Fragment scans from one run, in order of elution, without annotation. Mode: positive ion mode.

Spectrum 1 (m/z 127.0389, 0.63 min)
84.9616;5
109.0266;3
127.0376;100

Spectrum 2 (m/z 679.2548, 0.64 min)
90.9778;4
210.0216;3
243.1030;3
270.0084;4
280.9209;3
337.0709;6
337.1069;63
338.1042;5
339.1097;4
365.1340;100
365.3652;4
366.1355;13
367.1305;3
430.9684;5
506.4612;4
518.8737;4
545.0396;4
594.6171;5

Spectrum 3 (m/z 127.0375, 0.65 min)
82.0383;3
84.9602;21
87.0629;3
91.0234;5
97.0247;3
98.0589;4
102.9688;5
104.0141;4
110.0341;3
127.0388;100

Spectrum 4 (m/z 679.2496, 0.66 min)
123.0086;3
212.9311;3
337.1031;41
338.1075;6
348.8979;3
349.9994;3
365.1369;100
366.1419;27
367.1394;6
369.1645;3
411.9989;4
415.9485;4
450.4496;3
460.9417;4
496.3011;4
518.1070;3
579.8395;3
673.0837;4

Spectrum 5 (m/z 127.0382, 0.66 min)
84.9602;11
108.0439;3
120.9830;3
127.0384;100

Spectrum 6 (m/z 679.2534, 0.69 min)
150.0521;5
209.1211;4
243.1046;4
318.8088;7
337.0160;4
337.1044;65
338.1118;17
361.2092;6
364.8036;4
365.1363;100
366.1392;14
367.1423;5
453.0026;7
463.0025;6
492.7671;4
496.1913;5
518.8757;5
607.4042;5

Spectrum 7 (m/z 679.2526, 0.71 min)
213.1699;4
272.0422;3
321.0515;4
337.0369;4
337.1041;32
338.1101;14
339.0898;3
352.2166;5
365.0306;3
365.1358;100
366.1422;23
372.9103;3
452.1945;4
494.9177;6
496.0027;4
555.8944;4
579.5688;5
649.7827;3

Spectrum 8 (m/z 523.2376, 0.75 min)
89.0588;5
172.9475;4
195.0207;5
207.1036;14
208.0614;8
209.1250;100
210.1256;23
297.0346;5
312.0923;5
323.0542;5
339.2290;5
356.9244;4
360.0191;5
364.9668;6
365.1413;8
483.2289;5
498.7346;6
521.1724;6

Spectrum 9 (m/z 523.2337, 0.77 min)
187.0033;5
202.0331;4
207.1158;6
209.1266;100
210.1287;27
229.9193;5
255.9141;6
257.9707;7
278.9929;4
333.2297;7
337.1097;13
338.1083;5
352.2196;6
375.1173;4
416.0656;6
427.9424;10
433.9696;6
494.0459;5

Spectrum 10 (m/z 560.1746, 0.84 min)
83.0867;13
119.9719;8
122.0942;21
133.0936;6
140.1044;8
192.0625;6
201.9862;5
202.0500;100
203.0507;16
220.0618;26
224.0387;6
305.0373;5
333.9196;8
346.0815;7
381.1142;53
382.1192;9
387.0922;6
449.2923;8

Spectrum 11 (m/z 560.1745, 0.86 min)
119.9721;10
122.0924;25
141.0996;7
197.0927;19
201.0414;6
202.0494;100
203.0544;12
204.0462;8
219.1335;6
220.0616;29
222.0606;9
254.9646;9
301.1528;6
337.0959;8
346.0696;8
381.1152;22
383.0618;7
402.0944;6

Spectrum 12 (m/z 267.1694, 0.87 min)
131.0835;9
136.0616;10
137.0303;7
137.0581;26
138.0585;7
151.0737;7
152.0416;8
162.0972;8
167.1312;15
171.9639;8
183.0087;7
222.1247;8
233.0268;9
237.0391;9
248.1405;8
250.1397;39
251.1513;13
267.1665;100

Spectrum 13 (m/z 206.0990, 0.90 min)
81.0335;3
105.0301;6
115.0518;3
118.0566;3
142.0662;8
143.0738;4
144.0821;10
146.0597;25
147.0662;8
159.0949;14
180.9737;4
188.0684;100
189.0474;4
189.0760;4
190.0855;4
195.0471;5
201.9771;4
206.0973;3

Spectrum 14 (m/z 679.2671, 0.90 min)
171.9592;4
213.0167;4
337.0240;3
337.1076;58
338.0913;9
342.2030;3
347.0838;3
356.1040;5
365.0962;3
365.1357;100
366.1441;21
367.1421;3
376.7747;3
498.2605;3
550.1400;6
573.0604;4
573.3536;4
611.9203;3

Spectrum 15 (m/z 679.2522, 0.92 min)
201.0071;5
234.9162;6
235.0216;7
254.0314;5
337.1016;54
338.1000;11
361.9893;6
365.1357;100
366.1376;19
448.4693;6
546.7273;6
550.1375;9
551.0903;6
556.0715;6
581.2650;7
582.0852;5
622.0355;11
650.1910;5

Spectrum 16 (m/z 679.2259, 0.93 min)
211.0013;6
277.0242;8
324.0842;5
333.1631;7
337.1049;78
338.1110;21
365.1345;100
366.1371;38
373.9626;6
389.9545;5
423.3152;5
463.1721;5
475.9916;6
552.1829;7
558.1301;5
574.9449;5
587.0168;5
598.4703;5

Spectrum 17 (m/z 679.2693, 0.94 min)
125.0362;4
175.0389;5
332.9357;4
337.1067;40
338.1112;10
365.0768;8
365.1350;100
366.1356;22
367.1422;6
397.9873;5
414.5110;4
460.0661;4
519.4114;4
525.9900;4
533.0352;4
550.1440;6
551.4426;4
603.4778;5

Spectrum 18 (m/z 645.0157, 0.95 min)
149.0576;55
178.9967;30
228.8962;28
279.9900;28
329.1551;24
335.2175;25
344.1390;30
364.0146;25
365.0988;25
393.0643;24
417.0358;22
418.2405;25
463.9261;22
474.6544;27
504.2773;22
540.3643;23
570.6870;25
645.0214;100

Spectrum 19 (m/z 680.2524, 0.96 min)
188.0668;6
210.8905;7
228.0662;8
337.1039;59
338.1105;17
339.1190;8
354.3972;11
364.8411;7
365.0964;12
365.1371;100
366.1370;23
367.1424;18
379.9425;6
383.1631;7
401.0658;6
530.4561;7
544.3460;8
579.9707;7

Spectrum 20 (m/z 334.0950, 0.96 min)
105.0324;6
149.0594;100
150.0626;19
151.0670;2
182.0110;2

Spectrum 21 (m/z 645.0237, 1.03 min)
270.9847;31
293.0950;36
305.9838;37
337.1082;97
348.0339;29
362.8080;45
388.9749;40
393.0873;29
397.9991;27
400.3662;47
405.9448;35
412.1052;37
451.2997;27
464.0467;27
491.4841;44
518.9422;37
527.9466;41
645.0250;100

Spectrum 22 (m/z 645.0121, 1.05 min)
80.9470;23
149.0602;54
150.0605;33
231.0378;20
305.0529;24
329.1545;24
354.8141;18
367.0209;22
446.1932;20
462.9854;21
466.5355;28
471.2614;30
528.4641;27
538.2414;27
550.9937;19
559.0432;21
574.9255;23
645.0208;100

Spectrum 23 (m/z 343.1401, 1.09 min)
77.0404;6
105.0332;41
134.9942;5
163.0432;6
163.0744;100
164.0793;15
164.1148;7
198.9659;5
206.9232;5
212.1341;6
219.1246;7
221.0353;6
230.9660;8
230.9919;6
243.0467;5
285.9541;6
327.2369;4
335.2062;4

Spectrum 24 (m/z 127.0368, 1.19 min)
80.0511;6
84.9613;31
102.9723;10
103.9699;5
107.0172;8
108.0468;5
110.0230;9
110.0618;5
120.9769;10
127.0380;100

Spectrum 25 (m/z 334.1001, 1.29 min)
105.0334;9
106.0389;2
149.0321;3
149.0591;100
150.0587;15
242.0030;2
326.0744;2

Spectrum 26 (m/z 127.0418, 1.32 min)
79.0235;7
83.0500;7
84.9598;42
98.0901;6
109.0229;8
110.0587;6
127.0388;100

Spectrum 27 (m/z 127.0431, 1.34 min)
84.9597;100
102.9707;44
108.9898;19
116.9674;17
120.9767;16

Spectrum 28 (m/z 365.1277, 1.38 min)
115.9967;100
128.0334;97
158.9637;79
243.1017;97
265.1400;64
267.9662;76
283.0480;61
304.8701;48
320.0403;61
337.1594;52
339.2085;73
342.1641;64
357.2296;58
361.2306;61
363.1353;52

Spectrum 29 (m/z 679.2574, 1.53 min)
230.0400;4
274.0320;4
337.1049;43
338.1079;10
365.1363;100
366.1411;21
413.9424;5
417.9430;5
431.9730;4
454.7158;5
469.0261;4
469.0544;5
469.5046;4
470.0329;4
472.0338;6
475.0403;15
491.7201;4
493.0591;5

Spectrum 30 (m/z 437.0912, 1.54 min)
85.1002;6
149.0587;6
162.0624;8
229.0922;7
230.0402;100
231.0456;34
234.1227;6
238.0035;8
242.0005;6
242.9431;6
248.0464;6
294.0617;6
300.0331;8
334.0895;11
337.0484;8
344.4127;6
361.0348;7
378.9464;7

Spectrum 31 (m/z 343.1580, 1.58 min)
105.0333;50
146.0733;6
163.0748;100
164.0763;25
164.1272;8
202.9116;8
220.0284;6
233.0199;8
237.0188;7
241.1729;7
247.0327;10
268.0407;9
282.0313;15
297.0190;6
326.1591;8
326.9964;6
328.0089;6
332.2280;10

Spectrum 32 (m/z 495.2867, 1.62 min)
112.1132;41
149.0657;41
155.1177;49
159.0430;34
170.1434;34
216.9226;35
234.0203;32
237.0938;41
242.9915;37
282.0244;35
328.0161;41
335.1418;38
337.1024;41
350.1307;33
351.0992;48
353.0884;34
421.2055;41
493.2774;100

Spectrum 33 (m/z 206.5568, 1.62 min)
100.0773;3
102.9693;5
105.0468;8
116.0043;4
134.0594;8
144.0465;4
150.9822;3
162.0542;100
166.9541;3
171.0720;3
177.0150;3
178.0508;3
184.9700;3
187.0053;4
189.9577;3
190.0473;16
195.0457;4
204.9595;3

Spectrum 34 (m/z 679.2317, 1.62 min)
186.8908;4
272.0443;4
337.0155;4
337.1025;54
338.1056;11
344.1499;4
361.2429;4
365.0612;4
365.1377;100
366.1403;26
453.9410;5
475.0399;4
476.5580;5
492.4715;6
546.9637;4
579.9415;4
585.9214;4
597.4124;4

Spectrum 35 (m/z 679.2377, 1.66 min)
239.0021;3
337.1039;35
338.1029;5
361.8114;3
364.7586;4
365.1367;100
366.1371;15
387.9225;3
398.9996;5
405.9084;4
418.9261;3
438.7767;4
444.1015;3
497.4049;4
504.5435;3
576.4453;3
609.1831;3
631.5206;3

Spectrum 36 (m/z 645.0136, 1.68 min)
149.0591;94
173.0154;55
173.9952;53
230.0520;100
327.9349;47
330.2047;64
337.1021;77
358.2276;47
382.9866;51
408.9670;53
416.1169;51
445.1563;77
478.9736;51
501.0319;77
530.9696;51
540.0104;81
552.1813;72
560.8394;49

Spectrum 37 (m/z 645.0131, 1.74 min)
82.9422;25
149.0589;41
190.9736;29
337.0969;66
409.4891;31
412.4210;39
427.1515;28
441.4441;33
448.8889;30
457.0414;28
460.9626;30
535.5085;30
545.5218;29
568.0382;27
579.7095;27
583.3169;26
637.7835;28
645.0078;100

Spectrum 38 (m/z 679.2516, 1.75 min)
199.0662;4
326.0956;5
337.1068;73
338.1112;15
365.0609;5
365.1363;100
365.6672;6
366.1051;10
366.1396;15
367.1580;6
395.9325;9
403.8284;5
407.0617;4
424.9172;5
468.0922;5
550.1468;5
566.6028;5
581.9835;5

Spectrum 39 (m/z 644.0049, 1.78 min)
133.0655;10
149.0527;19
215.0184;8
230.2716;10
233.8933;7
296.0063;7
302.9954;8
315.1164;9
331.0645;12
337.1093;7
343.0736;7
417.0043;7
432.0001;8
496.1143;7
530.4241;9
602.0278;12
641.0405;10
644.0134;100

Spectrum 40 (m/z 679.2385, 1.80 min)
162.9896;6
172.0083;5
250.9147;5
309.3082;6
337.1057;92
338.1023;8
353.9288;5
362.9068;5
365.0764;8
365.1357;100
366.1359;25
373.0430;6
470.9392;7
477.9304;5
548.9482;5
552.1797;5
602.0284;6
618.1497;5

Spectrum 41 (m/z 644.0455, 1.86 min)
149.0579;100
197.0104;44
200.0054;50
201.0141;44
247.9399;56
315.1176;79
315.9821;50
333.1474;54
333.1912;46
337.1006;52
449.9405;48
459.9919;46
501.9961;79
503.9698;50
582.0210;92
595.6422;56
637.9765;67
641.4932;56

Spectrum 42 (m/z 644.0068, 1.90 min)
149.0595;12
159.0611;8
185.9439;8
200.0456;7
308.0385;8
317.9033;6
337.1005;9
365.1364;8
402.1017;8
431.9345;9
498.8878;7
518.9872;13
523.5804;9
535.1259;10
545.9992;7
615.7155;10
631.5032;13
644.0128;100

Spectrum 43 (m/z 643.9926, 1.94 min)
149.0582;100
245.9091;46
305.0497;55
315.9509;46
343.0040;38
385.1021;41
470.0203;51
473.4726;35
518.8465;55
536.0218;38
537.9981;35
544.6726;46
550.1864;39
556.1317;36
560.9063;42
590.1707;36
621.9630;49
626.2148;39

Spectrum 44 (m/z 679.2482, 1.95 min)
198.0868;7
250.9418;4
327.8862;6
337.1027;67
365.1342;100
366.1020;5
366.1365;29
367.0785;4
374.8798;5
383.9739;4
384.2937;6
433.1618;5
496.9533;5
543.8469;6
568.5177;4
620.0983;4
622.0419;7
626.5850;6

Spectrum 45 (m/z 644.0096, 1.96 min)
149.0595;27
197.0157;8
258.9612;8
332.1084;8
338.1109;15
358.0273;9
415.9658;7
420.9146;8
442.8455;8
496.8661;8
506.9463;7
519.0009;8
521.9920;11
525.3791;8
532.9481;10
589.6444;8
602.0094;9
644.0151;100

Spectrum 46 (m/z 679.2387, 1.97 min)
140.0689;3
149.0602;3
220.9214;4
224.0396;4
337.1046;43
338.1068;14
365.1334;100
366.1383;27
382.8748;3
386.0724;3
393.0850;3
406.1543;3
422.8750;3
441.5183;3
488.4478;5
531.8472;3
622.0364;4
641.0106;3

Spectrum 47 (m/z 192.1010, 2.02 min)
95.0836;6
133.0641;7
135.0428;6
136.0069;7
145.0482;8
146.0604;20
149.9648;7
151.9367;6
152.0249;9
162.9459;10
168.9980;6
174.9842;5
181.9856;6
189.0013;8
192.0996;100

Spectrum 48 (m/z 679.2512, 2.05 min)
168.0437;5
226.9743;6
293.1729;5
306.1779;7
337.0521;4
337.1044;67
338.1085;20
365.0856;5
365.1379;100
366.1445;37
383.4625;4
391.9453;4
423.9686;5
426.9022;5
433.0446;4
443.4904;4
579.6864;4
629.5091;5

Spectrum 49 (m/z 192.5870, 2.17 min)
109.9593;6
128.0208;4
132.0284;4
133.0474;7
135.0433;11
145.0977;5
146.0593;100
147.0627;13
147.9902;6
159.0066;5
174.0601;9
175.0587;4

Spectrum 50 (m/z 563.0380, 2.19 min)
215.9554;4
216.0271;4
243.0411;5
250.1672;5
271.0305;6
272.0315;5
292.7488;4
293.0119;100
294.0150;16
308.9847;5
311.0181;10
314.9905;7
337.1127;8
363.0107;4
423.4325;4
460.0658;4
489.1370;5
496.0050;6

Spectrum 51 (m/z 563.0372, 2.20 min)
108.0446;4
210.0968;4
259.0813;4
271.0249;9
292.9290;5
293.0135;100
294.0176;11
295.0100;11
310.9555;4
311.0189;11
345.0058;6
360.9794;4
363.0031;7
365.0109;4
495.6059;4
498.0876;4
531.3033;5
560.2843;6

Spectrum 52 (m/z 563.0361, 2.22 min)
223.9626;9
238.1633;9
247.0762;9
266.0472;9
269.1316;10
271.0370;15
293.0150;100
294.9927;9
295.2061;8
298.9720;9
311.0331;17
320.0178;8
337.1052;12
362.8306;9
433.0334;8
438.4022;8
477.2589;9
495.9881;9

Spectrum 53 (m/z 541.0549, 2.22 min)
116.0278;4
144.1205;4
156.0105;34
170.0986;4
189.0608;4
223.0845;4
225.1102;5
243.9324;4
244.0598;4
245.7304;6
269.1470;4
271.0292;100
272.0332;14
273.0284;18
274.0298;4
337.1049;6
466.9622;5
478.4986;5

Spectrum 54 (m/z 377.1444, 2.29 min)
146.0830;8
149.0456;8
149.0611;23
150.0626;20
159.0074;8
172.0914;17
187.9477;11
190.1026;10
195.1220;14
206.0676;10
216.0776;12
227.1983;8
243.0834;62
248.1548;11
248.9789;8
257.1177;8
323.1171;9
377.1486;100

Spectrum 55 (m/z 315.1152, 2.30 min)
105.0341;11
149.0596;100
150.0632;13

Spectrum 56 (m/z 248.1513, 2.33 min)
84.0820;4
112.1108;10
118.0874;5
119.0508;5
120.0561;3
129.1382;3
155.1180;24
203.2266;4
210.0673;4
211.0731;4
212.1750;3
218.1337;4
225.0897;79
226.0942;15
227.1467;8
229.2015;48
240.1406;6
248.1516;100

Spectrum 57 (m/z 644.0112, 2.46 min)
149.0581;24
174.9884;8
310.0778;8
337.1064;8
345.9321;10
368.1173;7
403.0177;8
443.0624;7
450.9563;8
509.0847;8
523.9416;7
525.5302;9
527.0296;10
550.3042;9
641.0025;13
641.1768;9
641.5209;7
644.0100;100

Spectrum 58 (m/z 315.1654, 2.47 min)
105.0338;11
149.0586;100
150.0621;11
315.1635;3

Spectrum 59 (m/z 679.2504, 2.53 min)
179.0818;6
208.9781;6
226.1374;5
256.0178;6
313.0971;6
336.0447;5
337.1047;82
338.1074;14
362.0214;6
365.0953;19
365.1362;100
366.0775;7
366.1401;37
423.0032;6
448.7805;6
572.5157;6
572.5571;6
598.5858;6

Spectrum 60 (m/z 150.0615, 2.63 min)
76.9455;10
77.0373;10
105.0326;100
106.0368;13
133.0672;10
138.0502;8
150.0645;42

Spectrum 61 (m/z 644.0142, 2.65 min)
149.0575;15
194.8955;6
223.0269;7
230.9616;8
252.9440;6
255.2115;7
275.0708;6
280.1033;6
305.9705;8
309.9418;8
414.0152;7
521.2709;7
532.2835;6
558.0043;7
603.1670;6
622.0158;10
635.3288;10
644.0073;100

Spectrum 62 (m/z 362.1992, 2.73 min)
105.0351;16
120.0843;9
130.0526;7
133.0322;8
163.0751;100
170.9907;6
201.0547;7
206.0764;8
215.0272;8
299.0687;9
307.1550;7
314.9865;7
328.1257;8
329.1187;6
343.1601;7
352.3128;7
355.0879;8
362.1939;38

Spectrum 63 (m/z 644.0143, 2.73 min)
175.1177;9
209.0947;10
214.9390;8
217.0808;9
278.8994;8
315.1428;12
330.0885;10
365.1502;10
426.0457;12
478.9258;10
515.2446;9
529.5664;11
538.0159;8
575.5374;8
606.4236;8
622.8764;9
641.0155;9
644.0134;100

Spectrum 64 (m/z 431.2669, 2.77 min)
93.0458;11
149.0581;16
166.0847;17
174.9406;8
180.1022;10
180.1214;11
195.1122;13
221.1265;15
248.0367;9
248.1474;16
261.1892;14
285.0522;7
306.1805;10
307.1881;43
309.1846;8
407.0554;9
409.0642;8
431.2640;100

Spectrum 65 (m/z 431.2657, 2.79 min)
81.0319;3
133.0818;3
163.0869;4
195.1122;5
202.8369;3
207.1117;5
221.1243;5
263.1896;4
275.1364;4
276.1241;3
307.1893;31
308.1919;7
390.9388;3
407.0515;6
408.0231;3
421.1905;3
421.5051;3
431.2660;100

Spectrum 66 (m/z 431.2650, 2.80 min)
85.0875;4
133.0860;5
149.0589;6
155.1012;6
168.1079;5
169.1120;4
173.1042;4
192.0608;4
195.1088;5
207.1122;6
215.0209;4
226.9624;4
306.1828;5
307.1887;30
307.3490;5
308.1943;7
362.9648;4
431.2666;100

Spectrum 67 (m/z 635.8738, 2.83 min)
129.1006;21
154.0934;13
157.0976;19
185.1319;23
199.1057;15
268.1295;24
303.9609;14
312.1517;16
337.1007;30
357.2215;16
417.2465;34
442.2568;18
470.2564;13
535.5758;14
578.3451;14
591.8416;34
617.3729;14
635.8686;100

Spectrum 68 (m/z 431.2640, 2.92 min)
86.0998;6
89.0612;5
117.0555;4
195.1134;10
207.1131;5
222.1270;6
223.0935;5
262.1923;5
263.1336;5
291.1732;5
307.1850;23
346.9687;5
363.0628;5
377.7335;6
383.0760;5
391.1834;5
408.0829;5
431.2633;100

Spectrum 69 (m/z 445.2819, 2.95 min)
98.9748;8
127.1091;10
143.1186;9
148.0762;8
175.1140;11
209.0835;12
230.1107;10
235.1413;9
236.9182;8
276.2104;9
285.8764;11
287.1045;8
316.0980;9
321.2032;28
337.1156;9
379.1172;9
423.4972;9
445.2844;100

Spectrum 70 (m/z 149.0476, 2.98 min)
95.0492;13
105.0342;100
106.0339;7
133.0568;7
138.9613;10

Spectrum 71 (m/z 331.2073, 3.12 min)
105.0330;4
149.0587;100
149.8635;2
150.0617;10
211.1523;2
331.2072;65

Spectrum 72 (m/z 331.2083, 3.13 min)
105.0329;10
149.0591;100
150.0653;6
329.1908;7
331.2091;69

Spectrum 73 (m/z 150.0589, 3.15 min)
77.0407;11
95.0518;16
105.0327;100
106.0351;25
107.0371;10
123.0202;13
126.9986;10
135.0364;21

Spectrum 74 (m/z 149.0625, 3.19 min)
77.0393;4
81.0711;2
84.0437;1
105.0322;29
105.0607;3
110.0702;2
130.0822;2
131.0393;2
149.0588;100

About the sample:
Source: Homo sapiens
Acquired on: impact
Study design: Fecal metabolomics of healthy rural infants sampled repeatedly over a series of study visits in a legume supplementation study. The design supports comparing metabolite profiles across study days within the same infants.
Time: day 12
Extract: ethanol-water (9:1)
Clinical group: healthy
Material: feces
Method: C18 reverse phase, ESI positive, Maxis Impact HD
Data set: Malawi Legume Study
